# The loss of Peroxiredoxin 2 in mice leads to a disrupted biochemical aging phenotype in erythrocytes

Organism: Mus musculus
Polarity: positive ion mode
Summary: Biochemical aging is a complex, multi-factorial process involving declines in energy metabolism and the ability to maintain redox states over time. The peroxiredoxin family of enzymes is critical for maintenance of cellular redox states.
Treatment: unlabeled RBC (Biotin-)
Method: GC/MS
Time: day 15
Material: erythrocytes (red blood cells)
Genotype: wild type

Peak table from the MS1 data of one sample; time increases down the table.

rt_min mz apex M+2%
17.37 189.2 7.3e4 -
17.38 203.3 6.4e4 -
17.38 89.0 8.2e4 -
17.38 249.1 8.1e4 -
17.38 119.9 6.1e4 -
17.39 55.0 6.8e4 -
17.39 149.3 8.0e4 -
17.39 268.1 7.3e4 -
17.39 210.1 6.7e4 -
17.40 129.1 7.4e4 -
17.40 255.1 6.1e4 -
17.40 176.8 7.4e4 -
17.40 328.1 7.1e4 -
17.41 189.4 1.1e5 -
17.41 204.2 1.1e5 -
17.41 131.1 6.5e4 -
17.42 283.1 1.8e5 -
17.42 430.1 8.4e4 -
17.42 310.9 1.4e5 -
17.42 342.9 1.0e5 -
17.42 97.1 6.1e4 -
17.42 146.2 8.9e4 -
17.43 221.0 1.1e5 -
17.43 284.1 6.5e4 -
17.43 247.3 6.0e4 -
17.43 194.1 7.7e4 -
17.43 162.7 7.0e4 -
17.43 309.3 6.0e4 -
17.44 96.1 2.4e5 -
17.44 248.6 8.0e4 -
17.44 251.2 7.6e4 -
17.44 340.6 2.0e5 -
17.44 120.2 6.5e4 -
17.44 95.0 6.5e4 -
17.44 121.2 6.4e4 -
17.45 221.3 9.9e4 -
17.45 134.9 1.0e5 -
17.45 117.1 7.0e4 -
17.45 87.1 6.3e4 -
17.46 415.2 8.3e4 -
